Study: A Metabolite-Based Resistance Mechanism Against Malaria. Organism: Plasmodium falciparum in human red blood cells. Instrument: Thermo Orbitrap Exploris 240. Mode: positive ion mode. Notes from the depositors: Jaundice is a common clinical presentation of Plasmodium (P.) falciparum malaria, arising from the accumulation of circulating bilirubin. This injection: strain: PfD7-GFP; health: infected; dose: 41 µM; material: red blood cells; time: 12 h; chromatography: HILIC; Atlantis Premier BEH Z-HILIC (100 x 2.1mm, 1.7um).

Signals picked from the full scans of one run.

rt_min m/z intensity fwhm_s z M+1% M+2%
3.12 247.137 6.3e4 12 - - -
3.12 247.152 6.0e4 15 - - -
3.14 707.239 1.2e5 40 - - -
3.14 276.180 1.0e5 18 - - -
3.14 305.197 4.8e4 18 - - -
3.16 194.117 1.3e5 26 - - -
3.16 248.141 5.8e4 15 - - -
3.17 114.066 3.8e5 6 - - -
3.19 172.133 2.3e5 11 - - -
3.20 168.065 3.5e5 34 - - -
3.22 130.159 2.2e5 45 - - -
3.23 114.066 4.6e5 4 1 5 -
3.25 174.149 4.4e4 18 - - -
3.26 123.055 1.6e5 170 - - -
3.26 616.209 1.2e5 7 - - -
3.29 76.039 3.3e5 9 - - -
3.31 81.017 1.4e5 29 - - -
3.31 69.045 5.6e4 24 - - -
3.33 84.081 1.9e5 17 - - -
3.34 114.066 4.7e5 13 - - -
3.34 184.985 2.3e5 10 - - -
3.39 60.081 2.0e5 15 - - -
3.39 375.321 7.2e4 43 1 25 -
3.40 194.117 1.3e5 6 - - -
3.40 61.084 4.8e4 12 - - -
3.46 76.039 3.1e5 5 - - -
3.50 148.114 3.3e5 4 - - -
3.50 104.104 1.8e5 3 - - -
3.57 148.114 4.8e5 6 1 8 -
3.57 104.092 5.9e4 9 - - -
3.66 104.079 6.9e4 8 - - -
3.68 231.170 1.7e5 16 1 16 -
3.68 106.113 1.2e5 14 - - -
3.68 276.101 4.5e4 21 - - -
3.70 104.093 1.2e5 6 - - -
3.70 104.122 7.7e4 5 - - -
3.71 84.081 1.8e5 21 - - -
3.71 104.113 1.4e5 7 - - -
3.71 104.113 8.3e4 16 - - -
3.73 184.985 2.5e5 26 - - -
3.73 207.206 6.2e4 13 - - -
3.73 277.104 5.9e4 22 - - -
3.73 104.077 5.1e4 7 - - -
3.73 261.130 4.7e4 19 - - -
3.74 130.097 5.9e4 17 - - -
3.74 146.117 5.5e4 21 - - -
3.74 60.081 5.2e4 11 - - -
3.74 105.108 4.6e4 13 - - -
3.76 148.114 4.9e5 6 - - -
3.76 105.104 3.6e5 19 1 8 -
3.76 147.117 1.3e5 27 - - -
3.76 243.183 6.0e4 10 - - -
3.77 174.131 4.4e4 50 - - -
3.80 61.048 1.7e5 82 - - -
3.80 223.988 4.4e4 140 - - -
3.82 148.114 4.6e5 8 - - -
3.82 104.097 8.3e4 9 - - -
3.82 384.295 7.3e4 194 - - -
3.84 195.122 2.6e5 8 - - -
3.84 104.110 2.1e5 7 - - -
3.84 104.115 5.4e4 20 - - -
3.85 104.110 4.1e5 11 - - -
3.85 104.122 8.3e4 7 - - -
3.85 104.093 7.3e4 4 - - -
3.93 214.143 6.9e4 20 - - -
3.93 308.127 5.8e4 17 - - -
3.94 68.464 2.7e5 11 - - -
3.94 394.352 8.6e4 122 - - -
3.96 194.117 1.4e5 19 - - -
3.96 616.203 7.1e4 21 1 28 -
4.02 68.464 2.6e5 6 - - -
4.02 68.576 9.7e4 26 - - -
4.02 616.150 7.2e4 14 - - -
4.04 184.985 2.1e5 11 - - -
4.05 708.510 4.6e4 52 - - -
4.05 160.129 4.3e4 4 - - -
4.10 83.060 2.5e5 70 - - -
4.10 160.128 1.0e5 6 - - -
4.13 194.117 1.5e5 7 - - -
4.15 287.154 8.0e4 44 1 19 -
4.15 259.123 7.4e4 21 - - -
4.16 186.149 2.2e5 33 - - -
4.16 160.129 1.3e5 10 - - -
4.16 393.338 9.1e4 20 1 24 -
4.16 174.149 4.7e4 22 - - -
4.18 101.059 2.9e5 18 - - -
4.18 375.321 2.2e5 11 1 20 -
4.18 130.159 2.2e5 18 - - -
4.18 273.138 1.4e5 45 - - -
4.18 653.140 1.1e5 12 1 30 26
4.18 206.121 6.1e4 19 - - -
4.19 168.065 4.4e5 19 - - -
4.19 228.195 2.3e5 107 - - -
4.19 170.117 1.6e5 64 1 13 -
4.19 201.975 1.5e5 12 - - -
4.19 188.128 1.2e5 72 1 14 -
4.19 291.070 1.1e5 19 1 12 -
4.19 654.131 7.9e4 14 - - -
4.19 127.072 7.2e4 9 - - -
4.19 228.098 6.8e4 22 - - -
4.19 125.107 5.4e4 60 - - -
4.19 123.941 5.1e4 17 - - -
4.19 338.341 4.4e4 54 - - -
4.21 118.086 2.7e5 60 - - -
4.21 307.043 1.2e5 18 - - -
4.21 313.125 7.6e4 9 - - -
4.21 244.190 5.0e4 25 - - -
4.21 263.139 4.6e4 10 - - -
4.22 651.145 3.7e5 13 1 39 -
4.22 374.301 2.7e5 11 1 26 -
4.22 144.982 1.5e5 132 - - -
4.22 697.210 7.1e4 14 - - -
4.22 388.316 5.1e4 18 - - -
4.24 137.046 3.9e5 22 1 6 -
4.24 269.088 3.2e5 19 - - -
4.24 112.050 1.3e5 21 - - -
4.24 202.973 9.2e4 12 - - -
4.24 146.980 7.4e4 63 - - -
4.24 203.971 5.2e4 14 - - -
4.24 107.967 4.9e4 16 - - -
4.25 239.149 4.6e5 136 - - -
4.27 195.122 4.1e5 80 - - -
4.27 76.076 3.9e5 16 1 4 -
4.27 160.129 1.3e5 8 - - -
4.28 76.039 3.2e5 65 - - -
4.30 160.137 1.2e5 9 1 17 -
4.31 74.071 6.4e4 15 - - -
4.33 130.159 2.3e5 28 - - -
4.38 90.091 3.8e5 6 - - -
4.38 160.138 6.4e4 10 - - -
4.38 240.152 5.7e4 62 - - -
4.42 134.081 7.2e4 15 - - -
4.45 194.117 1.4e5 13 - - -
4.52 707.490 5.4e4 42 1 48 -
4.55 194.117 1.4e5 17 - - -
4.56 442.265 4.5e4 18 - - -
4.58 365.127 7.2e4 26 - - -
4.58 184.108 6.2e4 16 - - -
4.59 111.091 2.2e5 25 - - -
4.62 260.124 7.8e4 16 - - -
4.64 456.245 4.4e4 17 - - -
4.65 171.149 2.7e5 69 - - -
4.65 685.166 5.8e4 32 1 27 -
4.65 661.216 5.8e4 21 - - -
4.67 706.219 1.8e5 25 1 42 11
4.68 104.107 2.7e5 6 - - -
4.68 166.081 6.1e4 8 - - -
4.68 707.239 5.0e4 22 1 56 -
4.68 749.250 4.5e4 16 1 48 -
4.70 172.133 2.5e5 56 - - -
4.70 660.213 1.6e5 18 - - -
4.70 684.163 1.4e5 35 - - -
4.70 616.203 6.3e4 37 - - -
4.70 748.229 4.9e4 15 - - -
4.71 726.174 9.5e4 15 1 46 -
4.73 246.090 3.6e5 19 - - -
4.73 166.089 2.8e5 5 - - -
4.75 139.119 2.9e5 6 - - -
4.75 742.148 5.6e4 14 1 54 -
4.75 681.482 4.3e4 38 - - -
4.76 68.464 3.1e5 46 - - -
4.76 68.576 9.2e4 38 - - -
4.78 83.060 2.3e5 69 - - -
4.78 166.081 1.3e5 7 - - -
4.78 167.083 7.0e4 7 - - -
4.78 226.996 4.9e4 15 - - -
4.79 268.011 5.7e4 24 - - -
4.79 341.243 5.1e4 36 - - -
4.79 284.046 4.3e4 18 - - -
4.81 104.107 2.2e5 24 - - -
4.81 173.109 2.0e5 8 - - -
4.81 167.093 4.8e4 8 - - -
4.82 132.098 6.1e4 9 - - -
4.84 787.274 2.9e5 21 - - -
4.84 166.092 1.8e5 14 - - -
4.85 783.261 2.0e5 21 1 20 -
4.85 166.081 2.0e5 10 - - -
4.85 194.117 1.1e5 29 - - -
4.85 166.093 5.8e4 17 - - -
4.85 616.208 5.7e4 30 - - -
4.85 367.143 5.1e4 17 - - -
4.87 166.091 2.4e5 17 - - -
4.87 191.016 1.2e5 15 - - -
4.87 803.236 8.8e4 21 1 55 -
4.87 172.111 5.9e4 16 - - -
4.87 269.009 5.9e4 17 - - -
4.87 181.988 5.7e4 57 - - -
4.87 155.080 5.3e4 18 - - -
4.88 192.010 2.0e5 13 - - -
4.88 133.099 6.6e4 7 - - -
4.88 198.160 5.9e4 34 - - -
4.90 302.116 1.7e5 18 1 15 -
4.90 325.088 9.8e4 12 - - -
4.90 341.061 4.9e4 13 - - -
4.90 280.263 4.6e4 28 - - -
4.91 166.090 2.7e5 10 - - -
4.91 788.277 1.4e5 20 - - -
4.91 172.110 6.6e4 9 - - -
4.91 387.084 6.2e4 22 - - -
4.91 172.101 6.1e4 13 - - -
